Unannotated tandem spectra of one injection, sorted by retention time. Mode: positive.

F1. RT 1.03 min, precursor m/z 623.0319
mass/charge Intensity
289.9436 6.2
331.9532 12.8
351.9592 8.1
393.9693 25.1
413.9747 17.3
415.9723 14.4
455.9861 20.7
457.9833 6.2
475.9944 25.6
477.9893 39.0
540.0065 100.0
541.0106 12.1
558.0153 32.1
623.0316 99.3

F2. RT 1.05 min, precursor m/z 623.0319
mass/charge Intensity
289.9414 6.4
331.9519 10.3
351.9555 7.0
393.9708 21.6
413.9775 11.1
415.9719 12.3
455.9870 18.6
457.9827 6.4
475.9920 25.0
477.9892 40.7
540.0070 98.5
541.0095 10.7
558.0159 32.3
623.0322 100.0

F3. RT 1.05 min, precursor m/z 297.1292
mass/charge Intensity
107.0415 6.5
111.0787 9.8
120.0780 4.8
136.0700 5.7
154.0818 4.6
221.1302 4.9
231.1134 5.7
233.0537 4.8
239.0872 4.9
267.1217 5.0
279.1062 4.9
281.1335 7.0
295.1113 5.0
297.1292 100.0

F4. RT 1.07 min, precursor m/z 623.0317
mass/charge Intensity
289.9424 5.7
331.9531 10.3
351.9567 7.5
393.9695 21.3
413.9763 13.2
415.9697 14.0
455.9856 17.3
457.9831 6.2
475.9926 20.8
477.9875 36.9
540.0049 91.4
541.0081 9.9
558.0154 34.0
623.0319 100.0

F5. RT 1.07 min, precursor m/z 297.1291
mass/charge Intensity
95.0804 9.3
105.0662 7.8
109.0978 6.4
112.0355 7.7
120.0774 18.9
137.0612 7.3
166.0881 9.4
181.0960 7.4
235.0961 7.4
279.1149 7.2
281.0999 7.7
295.0725 6.6
295.1156 9.1
297.1309 100.0

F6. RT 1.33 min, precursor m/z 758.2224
mass/charge Intensity
167.0542 40.7
225.0421 21.5
239.0896 28.6
281.0498 14.3
299.0603 100.0
300.0605 17.2
301.0614 11.3
344.9721 9.8
355.0703 23.2
359.0270 37.1
360.0261 13.2
415.0379 22.7
429.0870 14.3
503.1061 9.4

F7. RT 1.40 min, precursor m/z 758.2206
mass/charge Intensity
167.0539 69.0
168.0515 16.1
225.0380 35.9
239.0913 48.9
240.0959 21.3
281.0501 18.1
299.0616 100.0
300.0614 34.1
301.0560 22.4
344.9761 34.2
355.0707 58.6
359.0268 70.9
360.0280 36.0
415.0361 29.4

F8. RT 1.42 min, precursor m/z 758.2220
mass/charge Intensity
149.0400 17.5
167.0525 55.2
225.0408 40.6
239.0933 43.1
299.0605 100.0
300.0594 20.8
301.0638 14.0
341.0170 17.3
355.0661 44.6
359.0271 52.2
360.0311 17.6
415.0361 31.2
429.0852 25.6
503.1039 16.3

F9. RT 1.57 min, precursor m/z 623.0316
mass/charge Intensity
289.9427 7.6
331.9536 11.9
351.9573 8.7
393.9694 24.2
413.9745 14.1
415.9722 13.7
455.9852 20.1
457.9821 7.2
475.9926 22.5
477.9887 38.5
540.0059 100.0
541.0079 12.2
558.0162 32.1
623.0318 91.8

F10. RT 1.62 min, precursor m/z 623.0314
mass/charge Intensity
289.9425 6.7
331.9527 13.8
351.9586 7.8
393.9693 22.5
413.9748 14.7
415.9710 15.7
455.9876 21.6
457.9822 7.3
475.9926 22.2
477.9885 40.9
540.0055 100.0
541.0095 11.9
558.0154 35.3
623.0326 93.2

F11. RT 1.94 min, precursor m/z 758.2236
mass/charge Intensity
149.0407 14.1
167.0516 26.9
225.0412 30.0
239.0941 33.3
295.1060 14.0
299.0591 100.0
300.0593 32.1
355.0716 17.6
356.0664 12.9
359.0256 62.0
360.0235 15.6
415.0336 29.5
429.0925 19.5
430.0892 11.8

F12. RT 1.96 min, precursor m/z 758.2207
mass/charge Intensity
167.0522 41.1
168.0560 10.2
225.0434 21.4
239.0931 27.6
281.0509 14.5
299.0597 100.0
300.0594 24.4
301.0564 14.3
355.0677 28.7
359.0266 37.4
360.0286 14.5
415.0408 13.4
416.0359 13.2
429.0863 18.0

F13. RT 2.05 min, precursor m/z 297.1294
mass/charge Intensity
105.0672 8.7
124.0676 6.4
136.0718 35.6
189.0788 8.7
193.0567 6.5
223.0963 6.7
225.0029 7.0
235.1151 6.5
257.2428 11.6
276.2554 8.0
281.1381 7.0
295.1122 19.0
295.1533 7.9
297.1284 100.0

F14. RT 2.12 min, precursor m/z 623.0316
mass/charge Intensity
289.9417 7.8
331.9530 11.8
351.9597 8.7
393.9694 22.5
413.9752 14.1
415.9711 14.9
455.9882 18.8
457.9833 6.3
475.9933 22.4
477.9890 39.1
540.0058 100.0
541.0084 10.9
558.0167 31.1
623.0328 89.1

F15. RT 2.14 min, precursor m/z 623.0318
mass/charge Intensity
289.9418 7.0
331.9531 12.6
351.9596 8.9
393.9694 22.4
413.9769 14.8
415.9708 14.0
455.9868 18.7
457.9836 7.1
475.9933 23.7
477.9881 39.7
540.0056 100.0
541.0087 11.9
558.0160 34.0
623.0320 90.0

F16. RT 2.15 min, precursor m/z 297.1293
mass/charge Intensity
107.0802 8.4
136.0742 67.9
141.0902 8.4
150.0596 11.8
165.0861 8.5
180.1145 8.2
222.1062 8.4
226.9768 8.1
233.1051 9.2
257.2464 8.4
279.1172 17.8
281.1336 22.3
295.1154 44.4
297.1316 100.0

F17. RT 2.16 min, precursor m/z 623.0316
mass/charge Intensity
289.9403 6.2
331.9528 10.8
351.9574 9.2
393.9686 22.6
413.9757 14.7
415.9709 13.0
455.9867 20.2
457.9832 6.6
475.9933 20.6
477.9892 38.8
540.0049 100.0
541.0085 10.6
558.0163 32.9
623.0323 91.6

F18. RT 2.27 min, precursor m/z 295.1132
mass/charge Intensity
149.0936 22.4
161.0900 23.5
173.0075 21.0
179.1068 21.9
182.0412 22.4
205.1207 22.1
219.0933 29.9
230.0772 21.5
235.1225 24.9
251.1398 24.0
276.1667 36.5
279.1172 58.9
293.0966 29.9
295.1115 100.0

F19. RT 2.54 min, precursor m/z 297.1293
mass/charge Intensity
105.0684 33.8
139.0801 12.7
147.0778 13.3
151.0701 15.8
151.1093 16.4
179.0698 17.2
192.1078 13.3
203.0660 11.3
203.1021 17.1
249.0543 11.6
257.2456 19.4
279.1154 12.6
295.1109 25.5
297.1295 100.0

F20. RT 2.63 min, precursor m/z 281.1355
mass/charge Intensity
95.0448 8.4
108.0397 9.4
108.0558 7.8
120.0793 12.6
125.0597 10.9
161.0938 8.2
163.0701 7.5
177.0876 8.8
204.0406 16.8
219.1453 7.8
244.1632 13.3
262.1797 14.6
279.0908 12.2
281.1350 100.0

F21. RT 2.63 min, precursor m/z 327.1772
mass/charge Intensity
95.0846 8.0
99.0411 6.3
107.0827 6.8
109.0599 5.7
133.0953 8.9
183.1134 6.2
191.0786 6.5
247.1331 5.2
281.1288 6.8
289.1367 5.2
307.1145 8.4
307.1525 13.5
325.1593 42.7
327.1753 100.0

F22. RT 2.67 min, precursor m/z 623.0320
mass/charge Intensity
289.9414 7.2
331.9528 12.2
351.9588 9.5
393.9702 23.6
413.9735 15.5
415.9721 14.3
455.9855 19.3
457.9824 6.2
475.9914 23.0
477.9880 39.2
540.0058 100.0
541.0082 11.1
558.0171 33.5
623.0319 91.7

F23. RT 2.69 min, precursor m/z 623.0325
mass/charge Intensity
289.9426 6.0
331.9521 11.3
351.9587 8.0
393.9701 23.6
413.9753 17.0
415.9706 14.8
455.9858 19.9
457.9822 7.6
475.9928 23.2
477.9880 39.7
540.0046 100.0
541.0078 10.4
558.0161 34.8
623.0320 97.6

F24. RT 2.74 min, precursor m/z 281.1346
mass/charge Intensity
107.0829 10.5
119.0832 12.7
120.0771 10.5
124.0850 11.3
135.0775 14.5
149.0940 17.0
169.1001 11.1
173.0948 12.6
187.1086 15.9
207.0987 11.8
219.0543 11.2
220.1068 10.6
262.1778 11.9
281.1348 100.0

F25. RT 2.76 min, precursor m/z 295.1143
mass/charge Intensity
107.0824 10.4
145.0574 9.8
159.0808 17.7
159.1179 15.9
173.0959 10.3
187.0763 10.7
189.1237 10.9
193.0815 12.7
206.0755 10.1
233.1541 11.5
248.1629 9.8
276.1565 13.7
279.1231 20.0
295.1130 100.0

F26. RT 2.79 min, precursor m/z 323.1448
mass/charge Intensity
119.0829 9.6
123.0773 8.4
133.1006 10.0
145.0995 8.4
189.1248 10.2
207.0549 9.3
207.0985 18.1
232.1326 11.6
251.1295 8.0
305.1314 13.4
306.1385 10.2
307.1481 13.4
321.1283 16.1
323.1455 100.0

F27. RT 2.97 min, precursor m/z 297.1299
mass/charge Intensity
109.0622 25.3
120.0824 16.0
121.0639 18.5
135.0771 27.3
145.1010 20.6
149.0954 17.1
163.0755 19.7
175.0713 21.2
175.1114 32.4
179.1038 17.8
181.0796 19.4
191.1036 19.4
295.1108 16.0
297.1265 100.0

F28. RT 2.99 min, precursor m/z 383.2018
mass/charge Intensity
97.0635 5.1
105.0676 6.7
113.0312 5.4
133.0988 6.8
135.0767 10.4
149.0942 5.3
181.0858 6.7
223.0991 5.3
227.1011 6.2
243.1366 4.7
365.1528 5.9
365.1907 20.3
381.1883 66.3
383.2022 100.0

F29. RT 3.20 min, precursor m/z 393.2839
mass/charge Intensity
111.0765 43.5
120.0779 83.5
121.0975 50.0
135.1139 100.0
139.0710 41.5
147.1117 65.1
149.1292 82.7
159.1109 53.0
161.1317 45.0
163.1089 42.0
187.1450 43.5
193.1193 53.2
243.2104 81.8
303.2321 88.1

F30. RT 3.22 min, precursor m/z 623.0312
mass/charge Intensity
269.9352 5.8
331.9523 12.2
351.9588 9.7
393.9696 23.3
413.9750 12.9
415.9727 12.2
455.9857 18.2
457.9821 5.6
475.9939 22.9
477.9884 39.2
540.0055 100.0
541.0097 10.7
558.0156 31.7
623.0318 92.8

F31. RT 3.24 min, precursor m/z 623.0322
mass/charge Intensity
289.9413 7.6
331.9529 12.1
351.9576 8.2
393.9685 24.2
413.9749 13.9
415.9704 15.6
455.9867 21.0
457.9827 6.2
475.9909 21.3
477.9875 38.3
540.0047 100.0
541.0076 12.6
558.0160 32.5
623.0316 96.3

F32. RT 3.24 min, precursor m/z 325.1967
mass/charge Intensity
119.0834 6.5
121.0973 8.8
133.0974 5.3
137.0916 7.0
147.0739 5.4
171.1115 5.3
173.1321 5.7
175.1156 5.8
193.1180 5.3
245.1528 5.6
280.0558 6.3
307.1866 10.2
323.1443 11.5
325.1959 100.0

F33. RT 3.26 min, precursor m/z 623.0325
mass/charge Intensity
289.9430 7.6
331.9528 13.4
351.9577 10.3
393.9683 24.2
413.9746 17.7
415.9715 18.0
455.9853 19.8
457.9804 6.3
475.9938 24.8
477.9892 44.1
540.0063 100.0
541.0075 10.6
558.0164 34.7
623.0320 96.7

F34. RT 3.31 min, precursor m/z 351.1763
mass/charge Intensity
131.0830 12.4
144.0773 16.8
146.0570 11.3
159.0884 14.6
161.0936 15.9
165.0869 22.0
175.1130 11.8
187.1058 17.8
203.1055 13.3
215.1043 12.0
293.1317 13.1
335.1465 14.6
349.1635 15.4
351.1750 100.0

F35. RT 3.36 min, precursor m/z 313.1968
mass/charge Intensity
135.0757 37.7
135.1162 36.0
149.0924 41.3
159.1114 48.8
161.0939 38.0
177.0880 28.1
197.1277 38.4
199.1065 31.7
215.1387 28.3
233.1104 35.5
245.0654 27.4
251.1980 32.4
311.1801 65.1
313.1956 100.0

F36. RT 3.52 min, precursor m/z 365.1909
mass/charge Intensity
97.0655 9.6
107.0852 10.1
121.1020 9.7
123.0775 14.8
131.0814 16.8
159.1149 9.6
183.1076 9.8
187.1065 10.6
225.1055 22.9
249.1530 10.5
347.1801 9.4
349.1971 13.3
363.1772 22.6
365.1907 100.0

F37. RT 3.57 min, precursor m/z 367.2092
mass/charge Intensity
133.0988 20.6
137.0904 17.0
145.0980 24.8
151.0736 17.2
175.1070 15.2
181.0885 13.4
243.1359 15.7
321.1612 15.7
323.1793 24.9
349.1578 22.6
349.1936 16.5
365.1577 48.2
365.1920 100.0
367.2078 65.4

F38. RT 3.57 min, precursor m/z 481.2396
mass/charge Intensity
109.0601 12.9
135.0778 14.2
147.0742 14.0
163.0741 12.7
171.1145 15.3
175.0737 12.2
177.0893 12.3
185.1233 14.4
189.1276 11.9
237.1312 12.3
289.2121 12.3
463.2327 17.6
479.2259 37.7
481.2383 100.0

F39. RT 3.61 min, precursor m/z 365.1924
mass/charge Intensity
119.0842 6.7
145.0972 8.4
157.0986 7.1
161.0918 6.6
169.0961 8.0
175.1057 6.9
177.1245 6.7
191.1023 8.3
205.1182 7.4
321.1614 10.0
323.1823 10.0
348.1747 6.8
363.1604 8.7
365.1908 100.0

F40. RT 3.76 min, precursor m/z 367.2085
mass/charge Intensity
119.0821 10.7
135.0792 15.1
149.1292 9.0
151.1060 9.6
157.0961 13.5
161.0966 11.6
175.1103 14.3
177.0874 16.3
183.1086 10.2
205.1212 8.9
243.1725 9.8
365.1552 13.5
365.1906 100.0
367.2075 35.5

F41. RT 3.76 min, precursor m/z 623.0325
mass/charge Intensity
289.9420 6.5
331.9518 11.5
351.9582 8.6
393.9690 22.1
413.9754 13.9
415.9707 14.6
455.9854 18.8
457.9808 5.5
475.9929 27.5
477.9882 37.2
540.0053 100.0
541.0049 11.8
558.0161 32.7
623.0317 91.1

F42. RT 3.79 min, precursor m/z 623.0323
mass/charge Intensity
289.9401 5.9
331.9533 10.4
351.9575 7.7
393.9674 21.1
413.9725 13.7
415.9718 11.9
455.9843 18.7
457.9811 5.3
475.9903 23.1
477.9860 36.6
540.0034 100.0
541.0056 11.5
558.0162 35.1
623.0286 95.4

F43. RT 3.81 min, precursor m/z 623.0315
mass/charge Intensity
289.9419 6.7
331.9510 11.4
351.9579 10.2
393.9690 23.8
413.9745 14.7
415.9706 13.7
455.9857 21.6
457.9811 6.8
475.9930 25.7
477.9882 39.6
540.0051 100.0
541.0076 12.8
558.0159 35.0
623.0317 93.1

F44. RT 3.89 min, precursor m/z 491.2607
mass/charge Intensity
109.0982 18.4
159.1114 17.6
161.1310 19.7
163.1070 17.7
175.1075 20.5
177.1245 25.7
187.1471 18.5
211.1092 24.7
431.2383 33.3
432.2414 19.1
475.2649 18.2
489.2483 30.2
489.2830 30.6
491.2557 100.0

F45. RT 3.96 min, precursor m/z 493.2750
mass/charge Intensity
131.0828 12.5
137.0563 12.2
137.0937 12.9
159.1131 14.0
171.1184 11.7
177.0875 15.1
191.1028 13.2
197.0954 11.8
199.1095 12.4
209.0932 11.8
213.1258 23.7
475.2677 21.4
491.2612 54.4
493.2723 100.0

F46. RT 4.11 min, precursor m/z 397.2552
mass/charge Intensity
109.0980 6.8
151.1145 6.9
179.0695 7.6
183.1103 7.4
209.1322 11.1
215.1068 7.4
225.1266 8.8
335.2553 100.0
336.2502 11.3
377.1856 8.0
377.2292 9.2
395.2073 10.7
395.2450 18.2
397.2557 42.0

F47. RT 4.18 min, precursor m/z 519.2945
mass/charge Intensity
133.0984 43.7
145.0990 38.0
159.1147 29.6
163.0655 29.8
173.1322 26.9
177.0920 26.9
187.1087 27.3
203.1431 25.0
213.1241 29.9
215.1015 25.5
251.1392 35.5
503.2624 26.6
517.2704 50.0
519.2886 100.0

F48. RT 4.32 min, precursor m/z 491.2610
mass/charge Intensity
107.0834 20.7
133.0975 18.0
145.0985 22.4
147.1163 24.2
151.0724 18.2
157.0998 33.3
171.1103 24.7
173.1285 18.7
175.1089 17.3
197.1306 20.8
201.0914 18.1
215.1419 18.6
489.2432 36.7
491.2604 100.0

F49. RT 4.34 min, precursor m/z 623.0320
mass/charge Intensity
289.9411 6.3
331.9516 11.7
351.9589 7.9
393.9688 23.7
413.9747 14.9
415.9710 14.8
455.9873 20.6
457.9830 6.3
475.9915 21.9
477.9882 37.9
540.0058 100.0
541.0090 11.2
558.0159 33.2
623.0312 97.2

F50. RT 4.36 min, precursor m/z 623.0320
mass/charge Intensity
289.9409 7.5
331.9524 9.9
351.9583 8.6
393.9690 18.8
413.9753 14.1
415.9716 14.6
455.9863 20.4
457.9811 7.2
475.9914 20.9
477.9872 39.7
540.0046 100.0
541.0097 11.5
558.0159 29.4
623.0314 88.8

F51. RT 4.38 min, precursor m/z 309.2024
mass/charge Intensity
133.0992 9.0
145.0586 14.0
145.0983 17.7
150.0588 8.2
153.0937 8.0
157.0964 8.0
163.1118 10.6
227.1089 10.2
229.1623 11.2
265.1816 7.7
266.0778 7.9
269.1107 10.9
307.1825 16.3
309.2027 100.0

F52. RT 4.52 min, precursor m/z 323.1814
mass/charge Intensity
105.0672 8.9
109.1014 4.8
119.0841 8.3
121.1008 5.7
124.9873 5.1
135.1154 10.2
147.0786 6.1
149.1307 5.1
155.0822 5.1
181.1195 5.1
185.0690 6.6
191.1775 4.8
281.0540 7.4
323.1819 100.0

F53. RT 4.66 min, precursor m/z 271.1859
mass/charge Intensity
105.0693 7.7
107.0856 7.6
123.0767 6.1
123.1160 10.9
135.1179 14.2
142.0733 7.3
149.0103 5.8
173.0900 5.8
173.1289 9.4
183.1214 11.1
190.1167 8.6
233.0367 7.2
247.1022 8.1
271.1861 100.0

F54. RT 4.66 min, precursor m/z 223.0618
mass/charge Intensity
105.0663 21.7
109.0593 24.1
122.0326 23.8
130.0736 27.1
132.9563 25.0
161.1098 20.8
169.0372 35.8
188.9694 20.8
190.9977 100.0
191.0842 20.2
207.0316 55.1
209.0082 83.2
210.0089 55.7
221.1577 20.8

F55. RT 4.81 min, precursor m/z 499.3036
mass/charge Intensity
135.0781 32.9
135.1133 33.3
159.1124 27.6
175.1443 32.2
189.1618 32.9
203.1387 29.1
215.1454 47.3
217.1187 46.1
285.1467 33.5
443.2784 46.7
453.2947 63.4
481.2918 32.3
497.2877 27.8
499.3011 100.0

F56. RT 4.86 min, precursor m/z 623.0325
mass/charge Intensity
289.9406 6.3
331.9517 12.8
351.9578 9.4
393.9697 20.2
413.9753 14.6
415.9705 13.1
455.9855 19.0
457.9854 6.5
475.9925 25.1
477.9880 36.9
540.0053 100.0
541.0089 11.9
558.0153 32.5
623.0316 93.4

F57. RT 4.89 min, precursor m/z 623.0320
mass/charge Intensity
289.9416 9.4
331.9529 14.4
351.9577 10.2
393.9686 22.0
413.9771 12.9
415.9711 16.7
455.9862 22.2
457.9833 6.2
475.9926 23.3
477.9891 38.1
540.0059 100.0
541.0081 11.9
558.0154 34.9
623.0325 91.9

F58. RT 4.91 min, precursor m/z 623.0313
mass/charge Intensity
289.9415 5.6
331.9515 10.9
351.9575 8.1
393.9692 20.8
413.9763 13.0
415.9695 12.3
455.9863 18.6
457.9839 6.4
475.9931 22.1
477.9877 36.9
540.0048 100.0
541.0092 11.8
558.0156 32.7
623.0312 79.7

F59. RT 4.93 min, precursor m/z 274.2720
mass/charge Intensity
95.0444 0.7
102.0892 5.5
103.0917 0.7
106.0810 5.1
128.0668 0.8
131.0824 1.0
133.0971 1.0
135.1132 0.7
142.0741 0.8
212.2329 3.5
230.2487 3.9
256.2610 23.4
257.2666 4.1
274.2718 100.0

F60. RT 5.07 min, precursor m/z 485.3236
mass/charge Intensity
107.0825 85.6
121.0982 60.0
135.1136 78.8
147.1140 83.1
159.1132 76.2
175.1451 100.0
187.1445 94.8
189.1602 84.0
205.1585 67.2
213.1651 60.7
423.3291 60.2
441.3310 81.5
469.3301 80.9
485.3220 96.7

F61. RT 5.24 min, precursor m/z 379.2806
mass/charge Intensity
105.0656 14.5
121.0981 6.1
126.0487 6.9
147.1143 11.4
163.1102 6.4
176.1045 9.7
179.1034 10.6
187.0130 6.7
205.0941 6.7
265.1058 8.3
317.2033 8.6
361.2686 11.6
377.2252 7.5
379.2781 100.0

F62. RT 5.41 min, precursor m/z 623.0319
mass/charge Intensity
289.9408 5.8
331.9523 10.2
351.9604 9.8
393.9689 23.2
413.9745 14.1
415.9713 13.9
455.9868 19.8
457.9821 6.5
475.9915 24.1
477.9887 37.3
540.0057 100.0
541.0086 12.4
558.0162 34.6
623.0320 90.1

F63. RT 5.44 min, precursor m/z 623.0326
mass/charge Intensity
289.9413 6.8
331.9531 11.2
351.9593 7.4
393.9690 22.8
413.9750 14.8
415.9710 13.6
455.9855 19.5
457.9826 6.8
475.9921 23.7
477.9885 33.8
540.0050 100.0
541.0079 13.4
558.0164 31.2
623.0313 85.7

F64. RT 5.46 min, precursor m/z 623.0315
mass/charge Intensity
289.9417 6.5
331.9514 9.7
351.9594 8.9
393.9694 19.9
413.9766 13.8
415.9710 13.0
455.9866 18.4
457.9820 6.6
475.9926 17.8
477.9900 35.1
540.0049 97.5
541.0091 12.8
558.0164 34.4
623.0317 100.0

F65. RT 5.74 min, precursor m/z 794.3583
mass/charge Intensity
99.0416 10.2
231.1383 7.9
292.2037 28.9
293.2134 10.5
313.2372 8.2
352.2219 15.1
353.2306 9.2
359.1804 13.1
614.2883 10.1
674.3231 10.1
675.3198 11.4
734.3343 40.7
735.3364 15.8
794.3562 100.0

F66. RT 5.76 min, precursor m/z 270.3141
mass/charge Intensity
142.0744 2.2
145.0265 1.8
149.0956 2.4
156.1743 3.9
158.1875 28.2
159.1935 2.1
183.1119 1.6
214.1573 1.5
217.0281 1.7
217.1174 1.8
220.0202 1.5
225.1275 1.9
228.2260 1.6
270.3130 100.0

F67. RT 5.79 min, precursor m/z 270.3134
mass/charge Intensity
103.0516 4.7
106.0718 5.5
110.0627 5.3
149.1327 4.7
152.0875 5.4
158.1883 61.3
159.1870 5.2
167.1174 4.6
171.1114 4.3
189.1151 5.0
190.1249 4.4
193.1622 5.0
201.1656 4.7
270.3112 100.0

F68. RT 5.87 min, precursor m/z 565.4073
mass/charge Intensity
121.0983 5.1
147.1175 8.4
149.0956 6.8
169.1138 5.8
197.0905 4.9
243.1040 6.5
243.1735 8.1
245.1629 5.1
378.2363 5.5
523.3151 6.0
547.3976 5.0
562.3789 7.0
563.3298 7.0
565.4083 100.0

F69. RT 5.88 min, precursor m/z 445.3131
mass/charge Intensity
95.0805 6.8
109.0978 7.0
125.0569 7.5
131.0846 10.3
135.1156 9.4
147.1151 8.9
151.1046 7.2
159.1205 9.1
186.1282 8.0
191.1029 6.5
203.1710 7.8
285.2001 6.5
443.2815 7.7
445.3108 100.0

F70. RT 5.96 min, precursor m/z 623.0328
mass/charge Intensity
289.9407 7.9
331.9516 13.3
351.9585 9.3
393.9691 26.8
413.9761 17.8
415.9719 15.4
455.9867 21.0
457.9817 6.3
475.9926 27.8
477.9882 41.8
540.0058 100.0
541.0100 12.0
558.0148 35.2
623.0323 93.6

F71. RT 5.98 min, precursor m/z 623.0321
mass/charge Intensity
289.9413 7.9
331.9526 13.0
351.9577 6.8
393.9695 26.0
413.9762 14.3
415.9707 13.4
455.9875 22.2
457.9814 6.2
475.9947 24.6
477.9881 42.9
540.0055 100.0
541.0070 13.2
558.0159 36.1
623.0323 92.9

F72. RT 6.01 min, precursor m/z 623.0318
mass/charge Intensity
289.9406 7.1
331.9527 12.1
351.9576 9.3
393.9691 21.4
413.9759 14.9
415.9710 14.0
455.9860 20.9
457.9848 6.2
475.9927 24.0
477.9888 36.1
540.0061 100.0
541.0103 12.6
558.0144 35.1
623.0307 95.0

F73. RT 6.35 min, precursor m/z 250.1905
mass/charge Intensity
137.0562 13.4
137.0904 11.9
151.0712 24.5
151.1090 36.3
152.0804 12.3
165.0861 14.2
179.1042 100.0
179.1432 9.9
193.1198 10.7
194.1255 12.2
207.1698 21.4
221.1517 24.1
222.1543 9.5
235.1679 12.7

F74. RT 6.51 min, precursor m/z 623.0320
mass/charge Intensity
289.9420 7.2
290.9236 5.5
331.9504 9.5
351.9569 7.8
393.9680 23.6
413.9755 14.0
415.9710 15.9
455.9861 20.3
475.9926 22.5
477.9880 36.8
540.0054 100.0
541.0101 12.4
558.0150 27.7
623.0321 91.2

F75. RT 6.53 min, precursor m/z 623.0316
mass/charge Intensity
289.9424 6.8
331.9521 13.0
351.9576 10.2
393.9693 22.7
413.9749 14.8
415.9717 13.1
455.9860 20.3
457.9792 6.3
475.9924 22.9
477.9884 38.3
540.0048 100.0
541.0059 9.8
558.0148 32.3
623.0309 79.6

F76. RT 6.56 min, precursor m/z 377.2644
mass/charge Intensity
157.0997 5.6
195.1136 7.5
208.1205 5.5
209.1300 13.1
211.1476 5.0
223.1443 8.7
235.1469 8.8
249.1575 16.3
250.1686 15.3
251.1766 9.1
252.1814 6.4
375.2589 4.6
375.3014 10.9
377.2652 100.0

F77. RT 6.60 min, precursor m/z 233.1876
mass/charge Intensity
105.0639 4.0
133.0990 3.1
134.1075 3.4
135.1192 2.7
143.0867 3.3
147.1159 3.5
161.0944 13.7
177.1224 3.1
188.1124 2.9
201.1260 9.0
217.1551 83.1
218.1577 25.4
231.1382 4.9
233.1874 100.0

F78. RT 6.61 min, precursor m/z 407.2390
mass/charge Intensity
95.0816 8.0
107.0824 11.3
149.0541 9.5
149.0958 9.5
165.0901 9.8
173.0935 9.5
177.0859 13.4
201.1569 6.9
235.0964 27.7
244.0772 7.2
295.1161 23.7
347.2157 29.7
348.2193 8.7
407.2372 100.0

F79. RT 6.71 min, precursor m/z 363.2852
mass/charge Intensity
120.0755 4.1
141.0669 4.3
149.0285 6.7
168.0962 4.9
178.1192 4.3
185.0878 5.9
214.1672 5.4
215.0209 4.8
220.0341 4.1
242.1110 4.5
252.0904 4.3
341.2174 4.1
361.1987 5.0
363.2869 100.0

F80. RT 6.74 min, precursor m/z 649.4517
mass/charge Intensity
118.0865 7.9
149.1271 12.0
151.1125 9.5
175.1058 8.8
184.0705 7.4
191.1049 11.9
203.1355 8.0
263.1617 8.8
323.2181 7.5
395.1735 9.1
467.3748 9.2
647.3726 9.9
647.4548 11.9
649.4450 100.0

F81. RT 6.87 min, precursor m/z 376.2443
mass/charge Intensity
96.0544 3.9
134.0917 4.2
136.1101 5.6
143.0828 4.8
155.1021 4.4
164.1029 5.5
165.1104 5.0
204.0936 3.7
219.1152 3.6
264.1161 10.3
265.1205 5.2
316.2219 18.7
317.2491 3.1
376.2426 100.0

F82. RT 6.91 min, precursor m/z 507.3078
mass/charge Intensity
95.0804 6.7
107.0856 6.6
119.0858 6.9
155.0683 5.9
165.0869 6.4
185.1326 7.9
205.1547 6.1
247.1654 6.4
248.1708 5.2
295.2113 6.9
405.2854 5.6
505.2767 5.4
505.3033 5.4
507.3033 100.0

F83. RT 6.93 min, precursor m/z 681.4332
mass/charge Intensity
109.1005 9.0
147.1112 8.8
177.1612 7.8
184.0707 8.6
203.1837 9.4
211.0911 100.0
212.0965 8.3
239.0890 7.6
457.2992 7.4
475.3179 17.1
663.4158 46.6
664.4243 28.7
665.4278 7.2
679.4149 9.0

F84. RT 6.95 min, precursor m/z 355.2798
mass/charge Intensity
99.0617 6.5
101.0606 6.8
109.0985 11.0
119.0792 5.5
133.1028 5.5
135.1114 6.6
140.0692 5.5
171.1116 15.1
177.1573 12.1
201.1233 6.7
210.1864 5.5
240.1549 7.9
241.1914 7.5
355.2814 100.0

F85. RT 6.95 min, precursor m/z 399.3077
mass/charge Intensity
95.0841 3.8
147.1155 5.6
157.1061 5.6
159.1180 6.4
167.0992 4.1
170.0338 3.7
175.1107 5.9
176.1220 4.3
217.1555 5.6
231.1701 6.1
254.0470 3.7
341.2426 4.4
397.2332 25.0
399.3036 100.0

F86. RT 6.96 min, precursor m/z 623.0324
mass/charge Intensity
289.9411 8.7
331.9504 11.8
351.9565 8.5
393.9688 23.6
413.9764 15.0
415.9719 15.3
455.9859 21.1
475.9923 24.9
477.9873 43.3
540.0048 100.0
541.0117 11.5
558.0146 35.7
607.2549 17.2
623.0311 92.8

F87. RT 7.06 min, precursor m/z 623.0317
mass/charge Intensity
289.9408 7.5
331.9545 13.4
351.9577 10.7
393.9689 24.7
413.9745 17.9
415.9700 16.2
455.9851 24.2
457.9823 6.4
475.9929 23.1
477.9891 37.6
540.0048 100.0
541.0106 11.1
558.0151 36.6
623.0320 80.8

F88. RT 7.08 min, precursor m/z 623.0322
mass/charge Intensity
289.9429 6.2
331.9531 10.4
351.9572 6.4
393.9688 24.1
413.9752 13.6
415.9699 11.9
455.9843 20.7
457.9814 8.9
475.9919 21.2
477.9853 42.7
540.0032 97.1
541.0056 12.7
558.0128 31.0
623.0284 100.0

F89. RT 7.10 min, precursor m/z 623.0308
mass/charge Intensity
289.9416 7.4
331.9525 12.1
351.9576 6.7
393.9695 20.0
413.9754 16.1
415.9713 15.4
455.9861 23.4
457.9814 6.4
475.9933 24.3
477.9883 37.3
540.0057 100.0
541.0074 11.5
558.0155 33.0
623.0311 93.9

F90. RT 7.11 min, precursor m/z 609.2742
mass/charge Intensity
485.2329 16.8
487.2460 10.3
503.2439 27.1
504.2421 13.3
519.2343 13.2
530.2542 64.4
531.2491 23.4
547.2299 100.0
548.2354 55.3
549.2442 17.6
579.2587 17.9
590.2739 22.4
607.2525 71.4
609.2659 60.5

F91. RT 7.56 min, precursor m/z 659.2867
mass/charge Intensity
97.0643 8.1
135.1134 11.0
151.0412 9.6
161.1283 11.4
181.0662 11.1
203.1018 9.5
327.0648 9.5
380.1504 8.2
523.2433 8.3
540.2354 8.2
561.3601 9.2
583.2491 8.8
657.4521 18.2
659.2874 100.0

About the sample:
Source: Atta texana
MS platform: maXis
This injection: method: C18 reversed phase LC, maXis Q-TOF, ESI positive; material: fungus garden; extract: dichloromethane-methanol (2:1); setting: fungus garden layer D
Data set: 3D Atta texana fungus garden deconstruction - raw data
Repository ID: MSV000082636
